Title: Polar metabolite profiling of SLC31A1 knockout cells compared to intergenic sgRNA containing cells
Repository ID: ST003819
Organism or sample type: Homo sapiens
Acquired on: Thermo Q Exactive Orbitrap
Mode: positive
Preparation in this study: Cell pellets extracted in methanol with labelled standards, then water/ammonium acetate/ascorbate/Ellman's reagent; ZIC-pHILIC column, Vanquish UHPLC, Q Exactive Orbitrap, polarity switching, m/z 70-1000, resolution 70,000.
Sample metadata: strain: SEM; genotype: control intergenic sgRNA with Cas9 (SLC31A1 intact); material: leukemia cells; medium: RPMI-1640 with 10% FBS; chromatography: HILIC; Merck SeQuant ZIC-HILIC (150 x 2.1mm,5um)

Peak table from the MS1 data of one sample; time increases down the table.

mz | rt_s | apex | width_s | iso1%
279.071 | 611 | 3.5e5 | 13 | -
243.050 | 612 | 5.5e5 | 14 | -
121.069 | 612 | 5.4e5 | 21 | -
289.103 | 612 | 4.0e5 | 52 | -
112.039 | 612 | 3.0e5 | 30 | -
287.159 | 612 | 2.7e5 | 9 | -
227.102 | 612 | 2.2e5 | 35 | -
72.044 | 613 | 6.7e5 | 18 | -
175.071 | 613 | 6.2e5 | 15 | -
187.021 | 613 | 4.4e5 | 7 | -
250.051 | 613 | 4.4e5 | 33 | -
192.067 | 613 | 3.4e5 | 18 | -
74.096 | 613 | 2.9e5 | 483 | -
201.087 | 613 | 2.7e5 | 68 | -
202.071 | 614 | 1.6e6 | 51 | -
166.012 | 614 | 6.0e5 | 21 | -
193.090 | 614 | 4.5e5 | 18 | -
273.108 | 614 | 3.8e5 | 24 | -
542.135 | 614 | 2.9e5 | 16 | -
109.101 | 614 | 2.7e5 | 430 | -
373.123 | 614 | 2.5e5 | 40 | -
359.060 | 615 | 9.3e5 | 18 | -
270.044 | 615 | 8.9e5 | 20 | -
246.097 | 615 | 3.7e5 | 62 | -
405.008 | 615 | 3.6e5 | 12 | -
141.066 | 615 | 2.5e5 | 47 | -
212.043 | 615 | 2.5e5 | 9 | -
259.092 | 617 | 4.7e5 | 31 | -
117.066 | 617 | 4.6e5 | 25 | -
164.067 | 617 | 3.3e5 | 58 | -
757.086 | 617 | 3.0e5 | 13 | -
269.048 | 617 | 2.8e5 | 16 | -
204.087 | 618 | 1.9e6 | 35 | -
374.108 | 618 | 1.6e6 | 18 | 18
394.134 | 618 | 1.2e6 | 17 | 19
146.165 | 618 | 9.1e5 | 20 | -
773.150 | 618 | 7.9e5 | 10 | 30
339.120 | 618 | 6.2e5 | 13 | -
376.123 | 618 | 4.9e5 | 24 | -
393.102 | 618 | 3.9e5 | 33 | -
